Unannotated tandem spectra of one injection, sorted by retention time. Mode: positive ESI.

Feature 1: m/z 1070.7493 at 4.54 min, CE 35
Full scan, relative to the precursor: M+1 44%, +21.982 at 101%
Dominant [30-100%] | 629.3667 / 647.3771
Intermediate [5-30%] | 117.1113 / 117.8834 / 120.0810 / 129.0690 / 145.8723 / 159.1079 / 163.9225 / 368.8777 / 493.4016 / 507.2696 / 513.0273 / 578.4880

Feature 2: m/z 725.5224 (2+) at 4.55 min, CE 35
Dominant [30-100%] | 133.0859 / 173.4554 / 173.4652 / 177.1125 / 561.4633 / 663.5322
Intermediate [5-30%] | 153.5501 / 195.6374 / 197.2053 / 261.3183 / 329.1590 / 381.7802 / 612.2057 / 639.5306

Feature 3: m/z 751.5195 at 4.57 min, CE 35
Dominant [30-100%] | 751.5187
Intermediate [5-30%] | 135.1301 / 168.1370 / 171.1911 / 190.9754 / 194.2039 / 311.6857 / 418.8832 / 437.7825 / 443.1473 / 550.8784
Minor [0-5%] | 99.0708 / 99.1296 / 149.9055

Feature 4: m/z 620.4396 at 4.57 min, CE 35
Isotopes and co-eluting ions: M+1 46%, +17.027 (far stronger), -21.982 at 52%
Dominant [30-100%] | 89.0598 / 277.2167 / 603.4108 / 620.4417
Intermediate [5-30%] | 96.1239 / 133.0860 / 153.8882 / 215.9621 / 262.2787 / 348.2568 / 437.8416 / 453.3447 / 491.1216 / 602.4797

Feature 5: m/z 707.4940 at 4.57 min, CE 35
Dominant [30-100%] | 89.0602 / 133.0867 / 227.2023 / 439.2072 / 495.2711 / 551.3311 / 607.3965 / 663.4602
Intermediate [5-30%] | 218.8011 / 277.2166 / 383.1468 / 459.2636 / 691.4686 / 692.1301

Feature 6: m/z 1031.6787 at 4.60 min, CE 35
Dominant [30-100%] | 120.0810 / 159.8662 / 162.8308 / 201.8599 / 207.1132 / 213.1066 / 250.1111 / 578.2975 / 582.2896 / 590.9877 / 596.3109 / 945.3648
Intermediate [5-30%] | 115.0474

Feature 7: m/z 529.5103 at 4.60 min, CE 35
Dominant [30-100%] | 529.5129
Minor [0-5%] | 89.0599 / 102.1004 / 119.0014 / 133.0865 / 241.7879

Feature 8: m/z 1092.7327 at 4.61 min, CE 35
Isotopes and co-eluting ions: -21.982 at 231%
Dominant [30-100%] | 1092.7295
Intermediate [5-30%] | 151.1901 / 174.8847 / 177.9967 / 388.0322 / 514.2950 / 622.7704 / 666.1744 / 668.9729 / 691.1370 / 897.1299 / 945.6638 / 991.6616 / 1023.7227

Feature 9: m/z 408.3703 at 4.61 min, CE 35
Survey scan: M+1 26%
Dominant [30-100%] | 67.0991 / 70.9320 / 89.0600 / 126.9864 / 133.0862 / 145.9798 / 170.1041 / 195.1230 / 196.1261 / 202.2352 / 227.7894 / 237.2128 / 371.1251 / 400.3520

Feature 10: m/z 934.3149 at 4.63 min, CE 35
Dominant [30-100%] | 104.8748 / 134.8448 / 291.2867 / 333.9373 / 432.3280 / 548.1750 / 656.3567 / 685.4252

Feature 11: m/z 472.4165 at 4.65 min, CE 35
Dominant [30-100%] | 472.4174
Intermediate [5-30%] | 454.4066
Minor [0-5%] | 80.9652 / 119.0678 / 121.8983 / 149.9716 / 163.9135 / 187.0463 / 187.0874 / 248.9954 / 252.0157

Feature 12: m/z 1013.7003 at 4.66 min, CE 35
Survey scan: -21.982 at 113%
Dominant [30-100%] | 1013.7009
Minor [0-5%] | 99.0198 / 115.9055 / 135.9358 / 155.0950 / 268.0239 / 314.0540 / 358.9178 / 479.1062 / 689.5810 / 865.2692 / 969.6736

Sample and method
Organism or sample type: Homo sapiens
MS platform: Obitrap ID-X Tribrid
Study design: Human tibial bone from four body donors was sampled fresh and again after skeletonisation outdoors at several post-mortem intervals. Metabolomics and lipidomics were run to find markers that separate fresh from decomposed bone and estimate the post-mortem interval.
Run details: clinical group: deceased body donor; time: 219 days post-mortem; decomposition stage: Skeletonised; material: tibial bone; method: reversed-phase C18, positive ESI, lipidomics
Study: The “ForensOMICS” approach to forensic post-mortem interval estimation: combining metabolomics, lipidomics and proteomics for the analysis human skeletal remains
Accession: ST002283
